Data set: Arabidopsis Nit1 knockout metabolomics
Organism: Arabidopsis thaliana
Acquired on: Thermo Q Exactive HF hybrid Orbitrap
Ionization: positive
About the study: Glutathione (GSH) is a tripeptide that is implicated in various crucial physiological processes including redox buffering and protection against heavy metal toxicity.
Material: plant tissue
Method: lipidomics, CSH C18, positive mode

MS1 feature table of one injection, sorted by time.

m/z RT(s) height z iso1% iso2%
1090.9541 669 6.0e5 1 93 36
681.6345 669 5.9e5 1 38 -
1047.8907 669 5.2e5 1 77 -
1046.8909 669 4.8e5 - - -
380.2799 669 1.0e6 - - -
327.3050 669 7.9e5 1 25 -
285.2581 669 4.9e5 - - -
1000.8494 671 1.1e6 1 73 24
808.5502 672 2.1e6 1 48 18
404.7784 672 1.4e6 2 68 -
131.1625 673 2.6e6 - - -
858.8078 674 9.7e5 1 70 26
129.1024 674 5.8e5 - - -
214.1057 675 5.0e5 - - -
492.4052 676 5.6e5 - - -
910.8392 676 2.8e6 1 68 26
915.7946 676 6.3e5 1 82 29
727.6379 676 2.4e6 1 45 15
956.8655 676 7.7e5 1 64 25
141.0006 677 4.5e6 - - -
722.6825 677 3.3e6 1 53 16
424.7943 677 8.2e5 2 55 -
368.3399 678 2.9e6 - - -
1011.8519 678 6.2e5 1 71 30
1006.8968 678 2.1e6 1 79 31
413.8018 679 1.2e6 2 49 -
846.8077 679 9.6e5 1 69 22
411.7862 679 6.2e5 - - -
216.9230 680 9.8e5 - - -
369.3526 680 5.2e5 1 28 -
214.1056 681 5.0e5 - - -
863.7625 682 5.7e5 1 69 -
150.0269 682 4.6e6 - - -
898.8389 682 3.2e6 1 72 26
858.8077 682 2.1e6 1 61 20
317.1152 682 7.4e5 - - -
903.7943 683 9.7e5 1 63 -
130.1615 684 4.9e5 - - -
784.5500 684 2.4e6 1 46 14
910.8391 684 2.2e6 1 69 25
915.7943 684 6.5e5 1 69 14
393.2795 685 8.8e5 2 30 -
279.1739 685 5.3e5 - - -
236.0727 686 1.5e6 - - -
392.7785 687 2.0e6 - - -
846.8078 687 2.0e6 1 71 22
545.5091 687 1.8e6 1 50 11
851.7627 687 1.1e6 1 58 21
131.1626 688 2.6e6 - - -
981.8416 689 3.4e6 1 82 25
681.6347 689 1.1e6 1 47 9
997.8155 689 5.1e5 1 80 -
425.8021 689 9.3e5 1 20 -
150.0269 692 3.9e6 - - -
545.5091 692 1.3e6 - - -
413.2668 693 4.0e6 1 27 -
302.1449 693 2.7e6 - - -
209.0811 693 2.7e6 1 12 -
191.0706 693 1.8e6 1 15 -
226.9517 693 1.0e6 - - -
167.0341 693 7.8e5 - - -
546.5121 693 7.4e5 - - -
279.1775 693 6.7e5 - - -
323.1971 693 6.6e5 1 27 -
279.1415 693 6.6e5 - - -
352.2488 693 6.2e5 - - -
279.1452 693 5.7e5 - - -
532.4398 693 4.9e5 1 40 -
163.1331 694 2.0e6 - - -
932.8659 694 6.0e5 1 59 -
397.3834 695 6.2e5 - - -
912.8547 696 5.0e5 1 79 -
1059.0007 697 1.4e6 1 74 30
886.8386 697 3.0e6 1 62 23
848.8228 697 1.2e6 1 62 23
808.5503 697 1.0e6 1 50 16
404.7784 697 8.3e5 2 43 -
1034.9272 697 8.2e5 1 72 -
752.7236 698 5.3e5 - - -
147.1170 699 5.4e6 1 13 -
215.1797 699 1.8e6 - - -
163.1483 699 1.1e6 - - -
260.2458 699 8.3e5 - - -
241.1952 699 7.7e5 - - -
274.2613 699 5.7e5 - - -
175.1483 699 5.2e6 1 16 -
181.1710 699 4.6e6 - - -
135.1170 699 3.7e6 1 14 -
257.2266 699 3.6e6 - - -
386.3781 699 3.4e6 1 36 -
203.1797 699 3.2e6 1 21 -
724.7737 699 3.1e6 - - -
189.1640 699 3.0e6 - - -
149.1327 699 2.8e6 - - -
287.2736 699 2.7e6 - - -
233.2267 699 2.6e6 - - -
259.2423 699 2.5e6 - - -
229.1954 699 2.3e6 - - -
247.2423 699 2.0e6 - - -
371.3066 699 1.9e6 - - -
217.1953 699 1.7e6 1 25 -
285.2579 699 1.7e6 - - -
133.1013 699 1.6e6 - - -
205.1954 699 1.6e6 - - -
378.1840 699 1.5e6 - - -
245.2267 699 1.5e6 - - -
193.1954 699 1.3e6 - - -
1079.0264 699 1.3e6 - - -
725.7618 699 1.3e6 - - -
1016.9176 699 1.3e6 1 88 -
360.8261 699 1.2e6 - - -
745.6275 699 1.1e6 1 75 -
737.6960 699 1.1e6 - - -
271.2424 699 1.1e6 - - -
304.2103 699 1.0e6 - - -
201.1640 699 1.0e6 - - -
301.2892 699 9.5e5 - - -
145.1014 699 9.4e5 - - -
131.0857 700 5.7e5 - - -
731.6598 701 3.6e6 1 21 -
707.6718 701 3.2e6 1 43 -
181.1761 701 2.9e6 - - -
219.2111 701 2.6e6 1 11 -
181.4218 701 2.5e6 - - -
725.7766 701 1.8e6 - - -
181.4269 701 1.6e6 - - -
378.1770 701 1.5e6 - - -
725.6252 701 1.4e6 - - -
299.2735 701 1.2e6 - - -
367.4148 701 9.5e5 - - -
751.7084 701 8.0e5 - - -
258.2302 701 7.4e5 - - -
181.6728 701 7.1e5 - - -
738.7007 701 6.9e5 - - -
447.3477 701 6.9e5 - - -
367.4011 701 6.8e5 - - -
179.1797 701 6.8e5 - - -
367.3368 701 6.5e5 - - -
379.2189 701 6.1e5 - - -
701.4412 701 5.4e5 - - -
371.3187 701 4.9e5 - - -
273.2580 701 1.6e6 - - -
313.2893 701 1.6e6 - - -
159.1171 701 7.1e5 - - -
214.1007 702 1.4e6 - - -
812.5802 703 1.0e6 1 41 -
413.8018 703 5.5e5 - - -
836.8225 703 9.1e5 1 62 -
886.8387 704 2.8e6 1 75 24
912.8538 704 5.3e5 - - -
926.8701 704 4.4e6 1 69 25
931.8253 704 5.5e5 1 70 -
952.8867 705 8.1e5 1 81 35
141.0006 705 4.6e6 - - -
131.1625 705 2.8e6 - - -
216.9230 706 7.0e5 - - -
1005.9140 706 5.6e5 1 77 -
983.8573 706 4.4e6 1 72 28
681.6344 706 2.1e6 1 60 16
191.0706 706 1.4e6 1 6 -
392.7783 706 1.3e6 2 41 -
698.6613 706 7.7e5 1 68 -
784.5497 707 1.7e6 1 51 13
545.5089 708 1.7e6 1 34 9
914.8701 708 3.7e6 1 72 24
874.8389 708 1.1e6 1 79 23
226.9516 708 6.7e5 - - -
919.8249 708 6.5e5 1 61 -
879.7943 708 5.2e5 1 58 -
141.0006 709 4.5e6 - - -
150.0268 709 4.5e6 - - -
214.1020 709 1.4e6 - - -
214.0742 709 6.6e5 - - -
966.9014 711 1.4e6 1 70 32
908.8650 711 7.8e5 1 63 20
413.2667 711 3.4e6 1 25 2
131.1625 711 2.8e6 - - -
317.1152 711 5.2e5 - - -
209.0811 712 2.4e6 1 13 -
191.0706 712 1.7e6 1 13 -
1047.9581 713 8.0e5 - - -
233.1125 714 6.7e5 - - -
160.0230 714 7.1e5 - - -
980.7797 715 2.7e6 2 134 -
1049.9041 715 1.6e6 1 75 40
980.2789 715 1.2e6 - - -
824.8232 715 9.0e5 - - -
840.6123 715 6.5e5 1 44 -
749.6965 715 6.5e5 1 75 -
1127.0630 716 2.9e6 1 89 35
406.7940 716 6.0e5 2 51 -
812.5805 716 5.4e5 1 44 -
392.7784 717 4.8e5 2 40 -
369.3520 717 1.3e6 1 35 -
914.8702 718 3.4e6 1 76 -
980.9172 718 3.0e6 1 91 38
681.6343 718 2.5e6 1 48 14
864.8542 718 1.1e6 1 61 27
784.5493 718 6.5e5 1 72 -
959.8567 718 2.2e6 1 64 28
698.6608 718 9.9e5 1 52 -
619.6184 718 7.5e5 1 58 -
1017.7874 719 1.3e6 2 168 -
1006.8908 719 8.3e5 1 71 36
545.5092 720 1.0e6 1 32 -
987.8068 720 5.8e5 2 93 -
434.8254 720 6.4e5 2 81 -
868.6444 721 7.7e5 1 47 -
1054.7989 721 2.0e6 2 145 -
994.9328 721 1.7e6 1 86 31
1054.2986 721 9.4e5 - - -
749.6968 722 1.2e6 1 58 -
1051.9198 722 1.1e6 1 94 32
1090.9894 722 4.9e5 1 84 -
1024.8157 722 1.1e6 2 137 -
902.8705 722 1.2e6 1 67 -
1091.8084 723 4.8e6 2 151 -
1091.3083 723 2.1e6 - - -
1061.8250 724 1.4e6 2 139 -
397.3834 724 9.1e5 1 32 -
1061.3247 724 6.1e5 - - -
131.1625 724 3.3e6 - - -
1113.0110 725 6.2e5 1 82 -
1008.9485 725 5.9e5 1 73 -
1128.3173 725 5.1e6 2 199 -
1098.8347 725 1.6e6 2 171 -
896.6750 725 1.6e6 1 60 12
448.8410 725 1.5e6 2 61 -
613.5716 725 1.2e6 1 51 -
1195.1254 725 1.1e6 1 88 35
918.9009 725 8.7e5 1 74 -
947.8567 725 7.2e5 1 90 -
125.5326 725 6.2e5 - - -
125.5881 725 6.1e5 - - -
1098.3337 725 5.8e5 - - -
982.9329 726 5.4e6 1 82 -
892.8857 726 4.3e6 1 70 25
619.6181 726 7.8e5 1 53 -
681.6342 726 7.1e5 1 57 -
1165.3270 726 4.5e6 2 215 -
1135.8439 726 1.6e6 2 150 -
868.6449 726 6.4e5 1 62 -
129.7002 726 5.8e5 - - -
129.6447 726 5.6e5 - - -
129.5892 726 5.0e5 - - -
129.7557 726 5.0e5 - - -
1049.9832 727 1.8e6 1 37 -
1048.9801 727 1.6e6 - - -
749.6969 727 1.2e6 1 60 -
445.3681 727 9.6e5 1 31 -
545.5091 727 9.1e5 1 46 -
1027.9192 727 7.2e5 1 73 -
451.3580 727 6.6e5 - - -
909.9015 727 5.6e5 1 73 -
984.9463 727 3.0e6 1 72 33
1173.3525 727 1.8e6 2 124 -
1172.3526 727 6.5e5 - - -
543.4934 728 6.5e5 1 47 -
130.1615 728 5.7e5 - - -
535.4307 728 1.8e6 1 42 15
930.9012 728 8.6e5 1 72 -
924.7067 728 6.6e5 1 48 -
1116.0313 728 5.6e5 1 18 -
896.6754 729 6.0e5 1 62 -
214.0804 729 1.7e6 - - -
214.1020 729 1.3e6 - - -
996.9486 729 1.1e6 1 78 -
132.1385 729 8.3e5 - - -
970.9331 730 5.4e6 1 77 28
613.5717 730 8.2e5 1 53 -
150.0269 731 5.3e6 - - -
1010.9642 731 2.7e6 1 69 32
920.9170 731 1.0e6 1 63 -
937.9324 731 4.9e5 1 58 -
397.3835 731 1.4e6 1 34 -
1050.9959 732 1.9e6 1 82 35
960.9481 732 1.8e6 1 70 25
214.1057 733 7.1e5 - - -
131.1626 733 3.5e6 - - -
1065.0113 734 6.1e5 1 85 30
998.9644 734 4.0e6 1 80 28
613.5715 734 7.0e5 1 45 -
478.3898 735 5.0e6 - - -
1038.9962 735 2.4e6 1 72 30
1079.0269 735 1.1e6 1 64 -
131.1625 735 3.6e6 - - -
214.0779 735 1.7e6 - - -
214.0804 736 1.9e6 - - -
397.3833 736 8.4e5 1 29 -
850.6184 736 7.9e5 1 51 11
1026.9956 737 1.5e6 1 79 41
1067.0272 737 3.3e6 1 83 34
225.2095 737 1.2e6 - - -
159.0305 737 1.0e6 - - -
1049.0222 737 8.9e5 1 89 -
213.1913 737 6.2e5 - - -
1107.0582 738 5.5e5 1 82 -
211.1939 738 1.8e6 - - -
367.3363 739 1.4e6 - - -
1042.9902 739 5.2e5 - - -
1077.0535 740 1.2e6 1 75 36
1095.0582 740 5.4e6 1 87 32
681.6346 740 8.2e5 1 49 -
1135.0895 741 7.9e5 1 98 -
130.1626 741 6.0e5 - - -
659.6348 741 3.2e6 1 56 -
1027.9794 742 4.4e6 1 77 32
214.1012 742 1.7e6 - - -
1049.9618 742 4.2e6 1 79 26
1115.0853 742 1.7e6 1 108 47
1105.0833 742 5.6e5 - - -
1083.0563 742 5.0e5 - - -
1123.0900 743 2.2e6 1 90 29
1163.1216 744 1.6e6 1 73 38
1033.0430 744 8.1e5 1 75 -
283.2749 744 5.0e5 - - -
214.0318 744 4.9e5 - - -
212.0747 744 5.1e5 - - -
209.0812 744 4.1e6 1 16 -
191.0706 744 3.2e6 - - -
492.4054 744 1.3e6 - - -
393.2910 744 8.2e5 - - -
338.3421 744 7.7e5 1 25 -
265.1440 744 6.5e5 - - -
1151.1212 745 1.9e6 1 109 40
479.3933 745 1.7e6 - - -
681.6346 745 6.0e5 - - -
159.0113 745 1.7e6 1 6 -
1191.1521 745 5.9e5 1 74 -
532.4401 746 6.5e5 - - -
352.2488 747 1.0e6 - - -
219.0478 747 9.2e5 - - -
163.1331 748 1.8e6 - - -
151.0276 748 4.9e5 - - -
131.1626 749 4.5e6 1 5 -
144.1749 749 1.2e6 - - -
141.0006 752 4.6e6 - - -
279.1452 752 8.3e5 - - -
214.0742 752 8.0e5 - - -
217.0888 752 1.3e6 - - -
216.0948 752 1.2e6 - - -
131.1625 753 4.2e6 - - -
369.3522 754 5.6e5 1 20 -
381.2836 754 5.3e5 - - -
167.0341 755 1.5e6 - - -
121.0286 755 5.3e5 - - -
367.2678 756 2.5e6 - - -
338.2332 756 6.9e5 1 31 -
380.2800 757 2.1e6 - - -
132.1385 760 1.0e6 1 7 -
236.0721 760 3.3e6 1 11 -
323.1970 760 1.2e6 1 21 -
214.1057 760 6.5e5 - - -
131.1626 761 4.8e6 1 5 -
413.2668 761 3.5e6 1 32 -
206.8941 761 5.4e5 - - -
216.9229 762 2.8e6 - - -
247.1669 762 2.6e6 1 16 -
156.1134 762 2.2e6 1 9 -
218.9201 762 1.1e6 - - -
129.1024 762 8.5e5 - - -
342.8692 762 4.9e5 - - -
430.9144 762 2.6e6 - - -
362.9269 762 2.5e6 1 3 -
317.1154 762 2.3e6 1 17 7
498.9020 762 1.4e6 - - -
294.9394 762 1.3e6 - - -
420.8855 762 1.3e6 - - -
352.8980 762 1.2e6 - - -
158.9643 762 1.1e6 - - -
488.8731 762 1.0e6 - - -
566.8894 762 1.0e6 - - -
556.8610 762 7.1e5 - - -
429.2409 762 5.6e5 1 34 -
178.0954 762 5.5e5 - - -
252.0459 762 7.2e5 1 10 -
194.1177 762 6.3e5 - - -
300.1451 763 2.7e6 - - -
242.1210 763 2.3e6 1 9 -
187.0578 763 1.7e6 1 18 10
258.0980 763 1.6e6 - - -
200.0740 763 1.1e6 - - -
420.9688 763 6.4e5 - - -
284.9938 763 1.4e6 - - -
198.9569 763 1.3e6 - - -
146.1655 763 6.2e5 - - -
324.2174 764 3.6e6 1 22 -
128.9537 764 2.2e6 - - -
264.9286 764 7.5e5 - - -
258.1502 764 5.3e5 - - -
226.9518 765 4.4e6 - - -
214.0804 765 1.4e6 - - -
362.9269 765 1.2e6 - - -
430.9144 765 9.7e5 1 5 -
294.9394 765 7.1e5 - - -
352.8979 765 6.2e5 - - -
420.8855 765 6.1e5 - - -
164.9208 767 1.3e6 - - -
141.0006 769 3.6e6 - - -
141.0007 778 2.8e6 - - -
